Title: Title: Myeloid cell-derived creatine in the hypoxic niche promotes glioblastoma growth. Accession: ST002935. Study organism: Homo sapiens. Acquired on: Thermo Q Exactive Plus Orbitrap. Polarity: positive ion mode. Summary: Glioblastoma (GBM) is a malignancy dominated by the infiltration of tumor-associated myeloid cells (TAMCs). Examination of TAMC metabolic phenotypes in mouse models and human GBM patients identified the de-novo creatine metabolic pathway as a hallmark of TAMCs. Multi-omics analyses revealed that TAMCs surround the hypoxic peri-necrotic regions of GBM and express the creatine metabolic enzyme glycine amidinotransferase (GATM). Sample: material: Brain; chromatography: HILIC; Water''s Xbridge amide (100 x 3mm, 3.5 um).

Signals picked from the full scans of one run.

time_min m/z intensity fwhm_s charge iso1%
9.42 207.0977 1.4e6 17 - -
9.42 205.0820 6.5e5 12 - -
9.42 173.0209 5.2e5 10 - -
9.42 277.1504 3.9e5 10 - -
9.42 264.0843 3.8e5 15 - -
9.42 458.2244 3.7e5 12 - -
9.42 331.2225 3.2e5 15 - -
9.42 186.0761 2.9e5 25 - -
9.42 344.1602 2.6e5 12 - -
9.42 243.1705 2.1e5 14 - -
9.42 253.1299 2.0e5 15 - -
9.42 150.0385 1.7e5 10 - -
9.42 122.0964 1.7e5 29 - -
9.42 182.1904 1.6e5 29 - -
9.45 255.1338 1.9e6 23 - -
9.45 136.9401 8.3e5 10 - -
9.45 130.0499 7.6e5 15 - -
9.45 303.1660 7.5e5 19 - -
9.45 329.1815 5.6e5 14 - -
9.45 272.1240 5.0e5 19 - -
9.45 203.1291 4.3e5 25 - -
9.45 120.9662 3.4e5 12 - -
9.45 132.1093 3.2e5 29 - -
9.45 166.0536 2.6e5 14 - -
9.45 362.1916 2.3e5 14 - -
9.45 144.9821 2.2e5 31 - -
9.45 241.0853 2.1e5 10 - -
9.48 247.1289 9.5e5 15 - -
9.48 296.1351 7.2e5 17 - -
9.48 457.3015 5.4e5 14 - -
9.48 310.1759 4.5e5 29 - -
9.48 275.1238 4.2e5 12 - -
9.48 230.0883 3.7e5 8 - -
9.48 172.1192 3.7e5 14 - -
9.48 81.9878 3.6e5 25 - -
9.48 361.2440 3.0e5 10 - -
9.48 348.1761 2.9e5 14 - -
9.48 389.2502 2.4e5 10 - -
9.48 256.1754 1.7e5 10 - -
9.52 234.1083 2.0e6 17 - -
9.52 318.1656 2.0e6 14 1 15
9.52 261.1443 1.6e6 15 1 16
9.52 218.1500 1.6e6 17 - -
9.52 227.0792 1.3e6 10 - -
9.52 243.1339 9.8e5 21 - -
9.52 148.0603 9.3e5 14 - -
9.52 246.1083 8.2e5 39 - -
9.52 206.0957 6.3e5 10 - -
9.52 222.0550 5.3e5 46 - -
9.52 226.1186 4.5e5 21 - -
9.52 146.1650 4.3e5 15 - -
9.52 198.0888 3.1e5 10 - -
9.52 286.0798 3.1e5 8 - -
9.52 273.1445 2.9e5 12 - -
9.55 180.0865 2.1e6 14 - -
9.55 257.1243 1.1e6 12 - -
9.55 248.1238 9.8e5 15 - -
9.55 160.0604 8.7e5 21 - -
9.55 292.0249 7.8e5 10 - -
9.55 269.1244 7.1e5 14 - -
9.55 205.0898 4.6e5 15 - -
9.55 241.1295 4.3e5 8 - -
9.55 456.3177 4.2e5 14 - -
9.55 332.1811 4.1e5 8 - -
9.55 352.1497 3.8e5 12 - -
9.55 105.1131 2.7e5 8 - -
9.58 217.1182 1.9e6 14 - -
9.58 184.0273 1.3e6 15 - -
9.58 332.2542 1.1e6 23 - -
9.58 178.1073 6.8e5 15 - -
9.58 352.2225 6.1e5 8 - -
9.58 290.1709 4.8e5 8 - -
9.61 231.1600 1.1e6 43 - -
9.61 90.0604 6.9e5 15 - -
9.61 223.1440 6.6e5 17 - -
9.61 273.0750 6.0e5 8 - -
9.61 137.0458 4.9e5 66 - -
9.65 91.0520 2.0e6 17 - -
9.65 90.0586 1.4e6 17 - -
9.65 260.1967 1.4e6 19 - -
9.65 152.0705 7.1e5 12 - -
9.65 203.2230 5.6e5 12 - -
9.68 252.1076 1.6e6 14 - -
9.68 578.4154 9.7e5 19 - -
9.68 377.1219 5.5e5 15 - -
9.68 65.7854 4.6e5 14 - -
9.71 90.0572 2.5e6 19 - -
9.71 285.1279 2.0e6 14 - -
9.71 136.0482 1.5e6 15 - -
9.71 288.0745 1.5e6 14 - -
9.71 90.0511 1.3e6 17 - -
9.71 175.1076 1.2e6 12 - -
9.71 72.0552 7.0e5 15 - -
9.71 87.0787 6.3e5 15 - -
9.74 192.1229 2.2e6 17 - -
9.74 694.3079 1.6e6 8 - -
9.74 170.0922 1.2e6 12 - -
9.74 90.0489 5.9e5 15 - -
9.77 163.1095 1.4e6 17 - -
9.77 132.0864 1.3e6 19 - -
9.77 149.9927 1.1e6 12 - -
9.77 132.0626 6.4e5 15 - -
9.81 563.2400 2.4e6 14 - -
9.81 103.0865 1.5e6 17 - -
9.81 265.2121 1.4e6 19 - -
9.81 331.1374 1.3e6 12 - -
9.81 187.1076 1.0e6 19 - -
9.81 303.0999 6.7e5 8 - -
9.84 462.2068 2.4e6 12 - -
9.84 192.0145 2.3e6 14 - -
9.84 470.1274 2.3e6 8 - -
9.84 147.0764 1.7e6 15 - -
9.84 184.0944 1.1e6 14 - -
9.84 121.0625 9.1e5 12 - -
9.84 120.0693 7.7e5 12 - -
9.87 161.0920 2.1e6 15 - -
9.87 458.1159 1.7e6 10 - -
9.87 334.9915 8.6e5 8 - -
9.87 492.2428 5.4e5 10 - -
9.87 208.9856 4.8e5 8 - -
9.90 426.2166 1.7e6 15 - -
9.90 200.0780 1.6e6 10 - -
9.90 120.0700 1.4e6 12 - -
9.90 200.0584 1.3e6 14 - -
9.90 522.0164 9.9e5 6 - -
9.90 307.9632 8.7e5 10 - -
9.90 222.9880 7.6e5 10 - -
9.90 219.1340 7.5e5 15 - -
9.90 327.0715 7.2e5 10 - -
9.90 201.0653 4.7e5 19 - -
9.90 428.2144 4.2e5 14 - -
9.94 180.0032 2.5e6 14 - -
9.94 322.9805 1.3e6 14 - -
9.94 510.0053 1.3e6 8 - -
9.94 136.9334 7.8e5 14 - -
9.94 462.9791 7.5e5 12 - -
9.94 277.9800 7.1e5 10 - -
9.94 452.9472 6.9e5 10 - -
9.94 279.9384 5.9e5 12 - -
9.94 420.9573 5.7e5 8 - -
9.97 450.9680 2.2e6 10 - -
9.97 233.9330 2.1e6 14 - -
9.97 548.9457 1.1e6 8 - -
9.97 138.9437 9.4e5 14 - -
9.97 178.0709 8.1e5 10 - -
9.97 199.9737 7.9e5 12 - -
9.97 241.9980 7.4e5 15 - -
9.97 295.9333 6.5e5 14 - -
9.97 252.9986 6.2e5 14 - -
9.97 224.1127 5.8e5 8 - -
9.97 377.9152 5.2e5 12 - -
9.97 204.0978 5.1e5 14 - -
9.97 235.9307 3.7e5 8 - -
9.97 115.0865 3.3e5 21 - -
10.00 263.9436 2.4e6 19 - -
10.00 310.1129 2.2e6 17 - -
10.00 489.9081 2.1e6 12 - -
10.00 191.9823 1.3e6 17 - -
10.00 396.0218 1.3e6 10 - -
10.00 491.9058 9.2e5 10 - -
10.00 403.9420 9.0e5 12 - -
10.00 393.9100 7.3e5 14 - -
10.00 269.9097 6.7e5 14 - -
10.00 331.9098 5.8e5 8 - -
10.00 160.0604 4.0e5 8 - -
10.00 318.9179 3.3e5 17 - -
10.00 174.8957 2.4e5 15 - -
10.03 348.0687 2.3e6 15 - -
10.03 136.9345 2.0e6 12 - -
10.03 166.9506 1.9e6 15 - -
10.03 316.9199 1.7e6 19 - -
10.03 386.0244 1.7e6 15 - -
10.03 124.9226 1.2e6 15 - -
10.03 222.8994 1.1e6 17 - -
10.03 587.8842 1.0e6 10 - -
10.03 177.0870 1.0e6 15 - -
10.03 361.9202 1.0e6 14 - -
10.03 253.9827 7.0e5 10 - -
10.03 308.8494 7.0e5 12 - -
10.03 434.8674 6.2e5 10 - -
10.03 166.9700 5.7e5 15 - -
10.03 414.8969 5.6e5 10 - -
10.03 76.0757 5.5e5 21 - -
10.03 305.9904 5.4e5 15 - -
10.03 265.9418 5.1e5 19 - -
10.03 210.8725 4.6e5 12 - -
10.03 281.0645 4.0e5 15 - -
10.03 225.9700 4.0e5 12 - -
10.03 363.9184 3.8e5 12 - -
10.03 292.1024 3.6e5 8 - -
10.03 152.0704 3.1e5 15 - -
10.03 340.1796 2.3e5 8 - -
10.03 140.9174 2.3e5 14 - -
10.03 249.9991 2.1e5 12 - -
10.03 279.1105 1.9e5 15 - -
10.07 208.0136 2.4e6 17 - -
10.07 238.9133 1.8e6 14 - -
10.07 334.8737 1.7e6 12 - -
10.07 193.9980 1.6e6 17 - -
10.07 140.9363 1.5e6 15 - -
10.07 372.8288 1.4e6 10 - -
10.07 336.8896 1.4e6 12 - -
10.07 320.8762 1.3e6 14 - -
10.07 308.9648 1.2e6 12 - -
10.07 626.8240 1.1e6 10 - -
10.07 416.8549 1.1e6 10 - -
10.07 114.8926 9.2e5 19 - -
10.07 196.9613 9.0e5 17 - -
10.07 406.9417 8.1e5 10 - -
10.07 292.8815 7.6e5 12 - -
10.07 432.8505 7.2e5 10 - -
10.07 628.8223 6.2e5 8 - -
10.07 530.8267 6.1e5 10 - -
10.07 274.8521 5.6e5 12 - -
10.07 336.8711 4.8e5 8 - -
10.07 189.9778 4.7e5 17 - -
10.07 310.8469 4.0e5 10 - -
10.07 514.8322 3.7e5 8 - -
10.07 291.9747 3.6e5 10 - -
10.07 320.9759 2.5e5 12 - -
10.07 310.9628 2.5e5 10 - -
10.07 294.9289 2.0e5 8 - -
10.07 116.8908 1.5e5 8 - -
10.10 114.0316 1.6e6 14 - -
10.10 138.9193 1.5e6 19 - -
10.10 543.8590 1.5e6 8 - -
10.10 447.8799 1.1e6 8 - -
10.10 641.8344 8.8e5 8 - -
10.10 545.8574 7.4e5 8 - -
10.10 349.8842 7.2e5 10 - -
10.10 447.8611 6.2e5 8 - -
10.10 121.0162 6.0e5 23 - -
10.10 387.8401 5.6e5 10 - -
10.10 278.9535 4.8e5 14 - -
10.10 643.8337 4.0e5 8 - -
10.10 136.9492 3.7e5 14 - -
10.10 479.0561 3.7e5 10 - -
10.10 129.0658 3.4e5 25 - -
10.10 276.8679 3.0e5 10 - -
10.10 272.9773 2.3e5 8 - -
10.10 283.9932 2.3e5 12 - -
10.10 408.9400 2.2e5 8 - -
10.13 365.0871 1.5e6 10 - -
10.13 96.9277 1.2e6 15 - -
10.13 236.0794 1.2e6 15 - -
10.13 460.8925 1.1e6 8 - -
10.13 305.8943 9.9e5 12 - -
10.13 136.9446 9.0e5 21 - -
10.13 558.8691 6.4e5 8 - -
10.13 333.8887 5.3e5 12 - -
10.13 313.0558 5.0e5 12 - -
10.13 230.8857 4.3e5 10 - -
10.13 209.9155 3.9e5 8 - -
10.13 182.8882 3.4e5 15 - -
10.13 249.0038 3.4e5 10 - -
10.13 279.1186 3.3e5 19 - -
10.13 560.8675 2.5e5 8 - -
10.13 212.8517 2.1e5 10 - -
10.13 91.0520 1.7e5 14 - -
10.16 207.9174 1.3e6 12 - -
10.16 266.9370 1.1e6 10 - -
10.16 377.9266 6.7e5 8 - -
10.16 84.9112 6.5e5 15 - -
10.16 155.9472 5.9e5 10 - -
10.16 380.0979 5.3e5 8 - -
10.16 192.9299 4.8e5 8 - -
10.16 152.9480 4.4e5 10 - -
10.16 225.8835 4.2e5 10 - -
10.16 247.1286 4.0e5 15 - -
10.16 266.1093 3.7e5 27 - -
10.16 251.9073 3.6e5 12 - -
10.16 391.1820 2.8e5 10 - -
10.16 323.8606 2.3e5 8 - -
10.16 277.1045 2.0e5 10 - -
10.16 170.1004 1.8e5 12 - -
10.16 310.0200 1.5e5 8 - -
10.19 122.0713 2.5e6 19 - -
10.19 179.9823 1.4e6 10 - -
10.19 144.0478 1.3e6 21 - -
10.19 105.0422 1.3e6 8 - -
10.19 381.0790 1.2e6 12 - -
10.19 269.1085 7.6e5 21 - -
10.19 173.0920 7.2e5 17 - -
10.19 243.1087 6.0e5 19 - -
10.19 331.9308 5.5e5 12 - -
10.19 243.9629 3.6e5 8 - -
10.19 144.1019 3.6e5 23 - -
10.19 233.0785 2.4e5 14 - -
10.19 100.0757 1.7e5 8 - -
10.19 156.0420 1.6e5 8 - -
10.23 160.9013 1.9e6 8 - -
10.23 233.9540 1.7e6 10 - -
10.23 248.9650 1.7e6 8 - -
10.23 225.1233 1.4e6 8 - -
10.23 219.1240 8.2e5 8 - -
10.23 360.1497 7.5e5 10 - -
10.23 216.0726 5.9e5 14 - -
10.23 172.1332 5.5e5 44 - -
10.23 448.2032 4.9e5 12 - -
10.23 208.0816 4.6e5 21 - -
10.23 208.9724 3.9e5 10 - -
10.23 170.0924 3.7e5 10 - -
10.23 241.1545 3.2e5 10 - -
10.23 260.1968 3.2e5 15 - -
10.23 139.0978 3.0e5 14 - -
10.23 317.2179 2.7e5 19 - -
10.23 318.1657 2.6e5 14 - -
10.23 199.1078 2.5e5 17 - -
10.23 149.0268 2.5e5 8 - -
10.23 206.0063 2.4e5 8 - -
10.23 181.0971 2.4e5 17 - -
10.23 235.9522 2.2e5 8 - -
10.23 121.0841 2.0e5 21 - -
10.23 139.0866 1.9e5 14 - -
10.23 133.0991 1.8e5 10 - -
10.23 163.0977 1.4e5 10 - -
10.26 409.2441 2.4e6 10 - -
10.26 225.9911 1.9e6 8 - -
10.26 78.9557 1.5e6 8 - -
10.26 222.9881 1.2e6 10 - -
10.26 180.0033 1.0e6 10 - -
10.26 220.9413 7.6e5 10 - -
10.26 122.9454 6.1e5 8 - -
10.26 191.1026 5.7e5 10 - -
10.26 230.1517 4.1e5 10 - -
10.26 234.1084 3.8e5 14 - -
10.26 194.1177 3.8e5 8 - -
10.26 432.2088 3.7e5 12 - -
10.26 181.0283 3.5e5 23 - -
10.26 203.2229 3.1e5 10 - -
10.26 96.9218 3.1e5 12 - -
10.26 296.1098 3.0e5 10 - -
10.26 238.0921 3.0e5 12 - -
10.26 270.1195 3.0e5 12 - -
10.26 132.1071 2.7e5 15 - -
10.26 190.0710 2.5e5 12 - -
10.26 291.1296 2.5e5 12 - -
10.26 146.1651 2.4e5 14 - -
10.26 247.1665 2.2e5 10 - -
10.29 161.0297 1.9e6 10 - -
10.29 144.9274 1.7e6 10 - -
10.29 365.1050 1.3e6 8 - -
10.29 149.9928 9.1e5 14 - -
10.29 161.9927 8.9e5 15 - -
10.29 150.9768 3.5e5 8 - -
10.29 165.0509 3.2e5 25 - -
10.29 220.0926 2.7e5 6 - -
10.29 242.0303 2.6e5 8 - -
10.29 216.0981 2.3e5 8 - -
10.32 154.0586 1.8e6 12 - -
10.32 300.9461 1.8e6 10 - -
10.32 327.0512 1.4e6 8 - -
10.32 185.0322 1.4e6 15 - -
10.32 245.0483 1.4e6 8 - -
10.32 246.0113 1.2e6 10 - -
10.32 292.0199 1.2e6 10 - -
10.32 242.9616 9.8e5 15 - -
10.32 241.9986 9.1e5 8 - -
10.32 159.9956 8.2e5 8 - -
10.32 381.9860 8.2e5 8 - -
10.32 226.0561 6.5e5 8 - -
10.32 349.1132 5.6e5 8 - -
10.32 382.9489 5.2e5 12 - -
10.32 431.2257 4.6e5 12 - -
10.32 188.9536 4.5e5 15 - -
10.32 104.0670 4.4e5 12 - -
10.32 192.9985 3.2e5 8 - -
10.32 302.9438 2.2e5 8 - -
10.32 180.9871 2.0e5 12 - -
10.32 114.0549 1.9e5 23 - -
10.36 164.0293 2.5e6 15 - -
10.36 370.0566 2.3e6 10 - -
10.36 371.0199 2.0e6 14 - -
10.36 333.1392 1.6e6 8 - -
10.36 270.9566 1.6e6 14 - -
10.36 448.0152 1.3e6 8 - -
10.36 452.0602 1.2e6 8 - -
10.36 189.0610 1.1e6 14 - -
10.36 231.0327 1.0e6 14 - -
10.36 328.0142 8.7e5 8 - -
10.36 355.0820 8.0e5 8 - -
10.36 374.0226 6.2e5 8 - -
10.36 80.9478 6.2e5 46 - -
10.36 534.0630 6.1e5 8 - -
10.36 176.0407 4.9e5 15 - -
10.36 228.9962 4.0e5 10 - -
10.36 106.9506 3.7e5 12 - -
10.36 126.0528 3.1e5 21 - -
10.36 228.2321 2.5e5 14 - -
10.39 316.0851 2.3e6 12 - -
10.39 394.0432 2.0e6 12 - -
10.39 476.0463 1.3e6 10 - -
10.39 147.0821 8.0e5 12 - -
10.39 308.9331 6.7e5 14 - -
10.39 101.0709 6.3e5 17 - -
10.39 84.0443 6.3e5 17 - -
10.39 248.9990 6.1e5 14 - -
10.39 294.1056 4.1e5 8 - -
10.39 194.0222 3.1e5 8 - -
10.39 302.0700 3.0e5 8 - -
